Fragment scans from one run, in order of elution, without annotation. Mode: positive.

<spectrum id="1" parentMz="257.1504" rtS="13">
<mz>173.126 131.079 215.136 89.034 98.975 240.130 102.090 164.076 154.932 59.061 196.939 214.951 240.153 70.065 197.088 155.117 198.954 163.074</mz>
<rel>100 27 21 12 10 7 6 5 4 3 3 2 2 2 2 2 2 2</rel>
</spectrum>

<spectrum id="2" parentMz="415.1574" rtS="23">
<mz>136.940 316.921 234.917 218.943 332.895 317.923</mz>
<rel>100 83 54 53 10 2</rel>
</spectrum>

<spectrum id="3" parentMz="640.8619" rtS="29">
<mz>425.132 640.866 461.046 543.121 543.151 427.127 581.091 392.913 376.943 136.939 294.923 316.920 581.243 218.949 362.907 542.878 363.118 360.948</mz>
<rel>100 60 50 33 32 24 24 23 21 20 19 19 17 16 16 14 13 13</rel>
</spectrum>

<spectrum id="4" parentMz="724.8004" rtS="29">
<mz>425.130 665.189 234.915 339.125 665.097 626.803 620.861 528.840 626.831 665.147 626.880 426.134 566.835 339.108 332.894 528.858 707.265 425.155</mz>
<rel>100 60 38 30 28 27 25 23 23 21 20 20 19 19 17 16 14 13</rel>
</spectrum>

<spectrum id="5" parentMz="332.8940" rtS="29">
<mz>136.940 234.917 332.895 291.252 250.225 315.200 208.182 213.064 269.189 274.230 251.022 234.187 235.055 190.133 232.177 251.110 315.153 251.069</mz>
<rel>100 77 34 3 2 2 2 2 2 1 1 1 1 1 1 1 1 1</rel>
</spectrum>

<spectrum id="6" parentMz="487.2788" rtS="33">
<mz>487.277 101.109 73.077 71.063 470.333 405.167 389.145 100.110 389.157 470.300 59.062 72.062 404.290 152.044 386.020 485.716 72.085 385.181</mz>
<rel>100 28 6 5 3 3 2 2 2 2 2 2 1 1 1 1 1 1</rel>
</spectrum>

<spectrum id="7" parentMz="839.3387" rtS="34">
<mz>453.167 425.137 839.341</mz>
<rel>100 38 14</rel>
</spectrum>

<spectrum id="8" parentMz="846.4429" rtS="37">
<mz>415.210 432.236 846.440 119.085 281.138 135.080 397.199 295.117 413.894</mz>
<rel>100 54 25 12 9 4 3 3 1</rel>
</spectrum>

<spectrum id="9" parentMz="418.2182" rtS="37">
<mz>418.222 119.085 120.089 121.095 401.198 383.223 400.212 136.084 383.277 135.078 283.151 122.095 107.084 401.291 267.119 152.105 91.051 108.091</mz>
<rel>100 37 32 12 5 5 5 4 3 3 3 2 2 2 2 2 2 2</rel>
</spectrum>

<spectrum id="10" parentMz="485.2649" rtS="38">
<mz>485.265 71.062 450.352 468.371 119.085 283.174</mz>
<rel>100 32 1 1 1 1</rel>
</spectrum>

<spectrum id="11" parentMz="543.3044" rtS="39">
<mz>543.311 129.102 129.137 87.055 437.196 327.204 526.398 127.098 128.115 416.204 128.080 490.359 453.131 328.201 59.061 129.073 128.099 112.900</mz>
<rel>100 98 21 19 9 6 4 4 4 4 4 4 2 2 2 2 1 1</rel>
</spectrum>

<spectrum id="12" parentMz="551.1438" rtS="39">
<mz>453.168 551.142 415.206 137.070</mz>
<rel>100 13 1 1</rel>
</spectrum>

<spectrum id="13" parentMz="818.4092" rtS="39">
<mz>415.212 432.239 818.409 387.180 404.204 119.086 281.139 135.080 397.200 453.168 267.126 331.128 105.070</mz>
<rel>100 56 43 27 17 10 5 3 2 2 2 1 1</rel>
</spectrum>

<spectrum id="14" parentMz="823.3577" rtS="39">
<mz>437.194 409.161 453.164 454.172 409.220</mz>
<rel>100 21 9 2 2</rel>
</spectrum>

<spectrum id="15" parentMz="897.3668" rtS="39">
<mz>453.167 483.167 897.374 483.245 482.168 455.173 482.211 481.167 454.166</mz>
<rel>100 65 28 3 2 2 1 1 1</rel>
</spectrum>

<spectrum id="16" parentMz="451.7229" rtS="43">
<mz>434.331 398.314 351.123 399.320 435.195 434.006 239.152 416.324 392.040 392.142 416.341 249.134 319.314 227.185 435.172 320.305 435.291 435.328</mz>
<rel>100 89 64 46 38 38 32 28 27 27 26 25 24 24 24 20 19 19</rel>
</spectrum>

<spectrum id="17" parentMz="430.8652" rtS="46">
<mz>133.065 414.196 395.294 297.132 413.300 279.123 280.127 264.130 377.286 263.124 415.211 367.300 119.086 134.068 177.128 151.074 315.123 413.275</mz>
<rel>100 68 65 57 43 37 25 22 19 19 18 17 15 14 13 12 9 9</rel>
</spectrum>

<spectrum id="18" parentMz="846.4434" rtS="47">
<mz>415.211 432.237 846.440 119.086 281.138 135.080 397.201 295.118</mz>
<rel>100 33 18 9 7 3 2 2</rel>
</spectrum>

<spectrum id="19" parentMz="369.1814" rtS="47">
<mz>313.120 369.185 257.058 83.050 175.013 227.045 327.077 309.169 352.271 351.286 133.063 129.074 283.103 239.150 352.218 257.079 309.147 286.078</mz>
<rel>100 95 14 11 7 5 4 3 2 2 2 2 2 2 2 1 1 1</rel>
</spectrum>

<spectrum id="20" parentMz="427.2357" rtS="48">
<mz>427.236 59.063 374.274 367.203 410.287 410.315 345.191 309.154 262.986 307.206 386.026 392.271 285.174 283.188 230.247 409.310 409.213 409.288</mz>
<rel>100 20 2 2 2 2 1 1 1 1 1 1 1 1 1 1 1 1</rel>
</spectrum>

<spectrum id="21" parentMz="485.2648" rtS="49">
<mz>485.266 71.062 88.113 89.116 230.245 143.150 468.374 325.099 468.281 467.308</mz>
<rel>100 32 5 1 1 1 1 1 1 1</rel>
</spectrum>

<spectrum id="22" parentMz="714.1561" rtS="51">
<mz>654.132 714.153 610.141 672.144 616.176 537.108</mz>
<rel>100 76 26 9 4 3</rel>
</spectrum>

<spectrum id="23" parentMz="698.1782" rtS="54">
<mz>638.159 698.180 594.167 521.139 656.171 498.150 579.147</mz>
<rel>100 54 16 11 6 2 1</rel>
</spectrum>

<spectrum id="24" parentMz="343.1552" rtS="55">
<mz>163.075 105.034 343.156 302.144 77.041 240.239 301.122 59.062 282.981 181.118 283.055 98.984 241.992 230.251 327.079 241.975 234.068 88.116</mz>
<rel>100 28 23 13 4 3 3 2 2 2 2 2 2 2 2 1 1 1</rel>
</spectrum>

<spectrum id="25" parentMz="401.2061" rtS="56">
<mz>401.206 59.063 234.120 188.114 134.068 384.190 88.114 133.064 119.088 158.104 319.119 89.117 160.120 159.118 345.134 120.088 341.093 169.105</mz>
<rel>100 51 6 5 5 4 4 4 4 3 3 2 2 2 2 2 2 2</rel>
</spectrum>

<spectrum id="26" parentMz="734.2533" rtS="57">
<mz>616.175 674.223 734.251 638.153 557.158</mz>
<rel>100 33 10 3 2</rel>
</spectrum>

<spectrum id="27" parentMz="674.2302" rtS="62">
<mz>614.179 616.174 674.226 555.171 557.164 638.151 615.185</mz>
<rel>100 72 24 2 2 1 1</rel>
</spectrum>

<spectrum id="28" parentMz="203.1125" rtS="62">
<mz>82.998 143.056 101.009 203.113 143.018 143.033 125.025 186.115 116.065 144.057 119.089 188.136 129.069 83.996 161.031 102.091 101.975 123.076</mz>
<rel>100 87 77 40 27 15 9 6 6 4 3 3 3 3 3 3 3 2</rel>
</spectrum>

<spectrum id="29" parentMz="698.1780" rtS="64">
<mz>638.159 698.178 594.168 521.138 656.171 498.154 579.151</mz>
<rel>100 60 16 10 6 2 1</rel>
</spectrum>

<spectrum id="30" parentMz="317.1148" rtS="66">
<mz>317.115 282.251 300.261 256.965 246.228 264.240 254.252 196.958 239.095 141.127 299.216 71.089 133.101 155.142 152.121 281.261 180.142 98.977</mz>
<rel>100 32 15 5 4 3 3 2 1 1 1 1 1 1 1 1 1 1</rel>
</spectrum>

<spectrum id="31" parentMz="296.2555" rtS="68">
<mz>149.023 279.160 296.257 205.086 121.029 57.073 223.095</mz>
<rel>100 21 15 15 4 2 1</rel>
</spectrum>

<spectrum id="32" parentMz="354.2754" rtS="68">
<mz>354.277 88.113 319.258 253.214 337.208 102.091 337.281 312.290 253.188 336.271 252.218 336.235 251.181 175.138 217.161 187.116 294.298 252.172</mz>
<rel>100 74 14 10 8 8 7 7 7 6 5 5 4 4 4 4 3 3</rel>
</spectrum>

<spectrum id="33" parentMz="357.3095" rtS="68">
<mz>59.064 357.312 256.966 340.234 340.180 341.097 340.162 340.243 316.007 322.248 255.969 339.229 283.119 146.104 284.118 227.040 296.930 88.114</mz>
<rel>100 81 49 48 47 34 28 20 19 19 17 17 17 17 15 14 13 13</rel>
</spectrum>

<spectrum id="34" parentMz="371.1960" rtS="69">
<mz>371.200 59.063 275.275 268.266 336.245 266.982 213.137 159.118 354.367 129.054 159.023 353.230 310.984 275.222 354.277 311.028 101.061 102.090</mz>
<rel>100 63 16 15 10 9 7 7 6 5 5 4 4 4 3 3 3 2</rel>
</spectrum>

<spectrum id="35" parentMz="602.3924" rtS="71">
<mz>544.339 184.073 602.392 526.329</mz>
<rel>100 33 18 3</rel>
</spectrum>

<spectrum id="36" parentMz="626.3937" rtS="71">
<mz>568.339 184.073 626.389 550.329 566.307</mz>
<rel>100 28 18 4 1</rel>
</spectrum>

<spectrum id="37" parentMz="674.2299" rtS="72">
<mz>616.175 614.177 674.222 557.156 555.164 545.340</mz>
<rel>100 52 33 4 2 2</rel>
</spectrum>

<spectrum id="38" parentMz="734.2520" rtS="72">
<mz>616.176 674.228 734.250 557.163</mz>
<rel>100 23 12 1</rel>
</spectrum>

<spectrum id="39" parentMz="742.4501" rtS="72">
<mz>742.451 568.339 184.073 550.332 638.165 616.176</mz>
<rel>100 96 17 3 1 1</rel>
</spectrum>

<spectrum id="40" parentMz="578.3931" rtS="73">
<mz>520.339 184.073 578.390 502.331 566.327 451.165</mz>
<rel>100 33 18 3 1 1</rel>
</spectrum>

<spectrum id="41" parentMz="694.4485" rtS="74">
<mz>694.449 520.339 184.073 568.338 579.536 634.173 502.321 616.179 677.326</mz>
<rel>100 88 24 15 7 2 2 1 1</rel>
</spectrum>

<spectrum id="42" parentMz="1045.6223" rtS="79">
<mz>544.338 1045.626 520.340 184.073 616.179 543.321 542.320 526.342 545.349</mz>
<rel>100 90 24 9 5 3 2 1 1</rel>
</spectrum>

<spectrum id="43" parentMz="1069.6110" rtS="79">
<mz>1069.619 544.339 568.337 567.325 566.321 184.073 526.344 550.346 543.323 542.334 524.277 542.313 520.356 545.339 491.278 1066.171</mz>
<rel>100 28 20 4 4 3 2 1 1 1 1 1 1 1 1 1</rel>
</spectrum>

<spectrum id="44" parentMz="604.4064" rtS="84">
<mz>546.351 604.405 184.074 521.340 441.331 483.174 545.346 528.349</mz>
<rel>100 25 24 1 1 1 1 1</rel>
</spectrum>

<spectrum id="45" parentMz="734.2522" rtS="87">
<mz>616.177 674.225 734.247 638.153 548.333 549.336</mz>
<rel>100 23 15 4 2 1</rel>
</spectrum>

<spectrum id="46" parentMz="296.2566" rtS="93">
<mz>149.023 279.158 205.086 296.259 121.029</mz>
<rel>100 19 14 5 4</rel>
</spectrum>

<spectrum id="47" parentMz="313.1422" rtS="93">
<mz>149.023 91.055 313.144 205.085 253.191 296.231 212.128 170.119 239.073 229.150 110.058 243.133 295.285 170.041 142.123 296.158 295.218 271.231</mz>
<rel>100 82 43 33 13 7 6 5 5 5 4 3 3 3 3 2 2 2</rel>
</spectrum>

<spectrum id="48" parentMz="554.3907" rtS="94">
<mz>496.339 554.393 184.073 478.329 104.107</mz>
<rel>100 14 14 8 3</rel>
</spectrum>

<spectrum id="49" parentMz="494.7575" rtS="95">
<mz>184.070 472.755 431.185 473.273 435.193 375.178 479.331 464.259 463.765 449.201 104.103 192.966 312.217 478.313 473.777 432.190 136.931</mz>
<rel>100 87 83 49 47 43 29 29 29 28 26 25 24 20 19 14 8</rel>
</spectrum>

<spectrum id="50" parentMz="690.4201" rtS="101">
<mz>690.422 526.303 518.322 526.805 575.497 104.107 534.286 577.154 630.190 459.243 636.228 184.073 262.080 633.189 670.276 203.009 630.378 478.258</mz>
<rel>100 81 26 16 9 9 7 6 5 5 5 5 4 3 3 3 2 2</rel>
</spectrum>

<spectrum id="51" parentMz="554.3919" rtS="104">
<mz>496.339 554.393 184.073 478.327 104.108</mz>
<rel>100 14 11 8 3</rel>
</spectrum>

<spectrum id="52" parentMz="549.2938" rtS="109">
<mz>549.288 184.073 185.077 59.063 490.243 531.371 489.268 437.197 490.225 489.239 547.615 143.157 162.947 401.166 119.083 504.349 493.204 124.998</mz>
<rel>100 23 8 7 3 2 1 1 1 1 1 1 1 1 1 1 1 1</rel>
</spectrum>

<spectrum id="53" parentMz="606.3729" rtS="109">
<mz>606.375 184.074 548.369 302.146 523.361 300.286 301.140 522.352 546.121 279.156 293.246 327.225 86.099 282.278 104.111 546.334 465.305 311.302</mz>
<rel>100 23 18 2 2 2 2 1 1 1 1 1 1 1 1 1 1 1</rel>
</spectrum>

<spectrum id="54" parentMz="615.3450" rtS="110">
<mz>416.256 415.254 615.348 133.085 598.461 177.110 89.060 134.090 221.139 557.163 178.116 327.209 556.178 372.227</mz>
<rel>100 79 78 28 23 15 12 8 7 6 6 5 5 4</rel>
</spectrum>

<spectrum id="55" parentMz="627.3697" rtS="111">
<mz>349.213 347.184 325.216 545.349 301.144 544.342 610.232 282.280 328.222 502.298 464.204 323.280 322.279 567.183 567.308 184.070 486.269</mz>
<rel>100 11 8 7 5 3 3 2 2 2 2 1 1 1 1 1 1</rel>
</spectrum>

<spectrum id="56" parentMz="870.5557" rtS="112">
<mz>870.550 544.337 485.260 463.221 566.321 573.492 853.734 599.505 812.638 575.511 597.475 314.338 570.160 532.268 809.381 570.331 571.187 810.329</mz>
<rel>100 36 7 5 4 3 3 3 2 1 1 1 1 1 1 1 1 1</rel>
</spectrum>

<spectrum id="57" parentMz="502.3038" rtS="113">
<mz>459.249 441.234 339.289 443.269 485.292 379.284 361.270 195.003 120.967 443.238 457.794 133.101</mz>
<rel>100 25 13 7 5 3 3 3 1 1 1 1</rel>
</spectrum>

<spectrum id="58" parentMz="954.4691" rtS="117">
<mz>616.175 674.229 954.474 894.554 896.429 850.519 557.154 894.430</mz>
<rel>100 31 26 1 1 1 1 1</rel>
</spectrum>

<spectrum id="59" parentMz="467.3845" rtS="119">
<mz>467.383 59.063 319.191 450.219 303.213 369.203</mz>
<rel>100 22 2 1 1 1</rel>
</spectrum>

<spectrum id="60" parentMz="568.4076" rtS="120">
<mz>510.355 568.408 184.073 492.346 104.107</mz>
<rel>100 15 11 5 2</rel>
</spectrum>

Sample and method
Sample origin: Mus musculus
Sample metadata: medium: high fat diet for 10 weeks; method: QTOF positive mode; genotype: knockout; material: liver
Study: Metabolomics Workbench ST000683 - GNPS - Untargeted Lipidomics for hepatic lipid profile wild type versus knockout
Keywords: Metabolomics Workbench, ST000683, MS analysis
MassIVE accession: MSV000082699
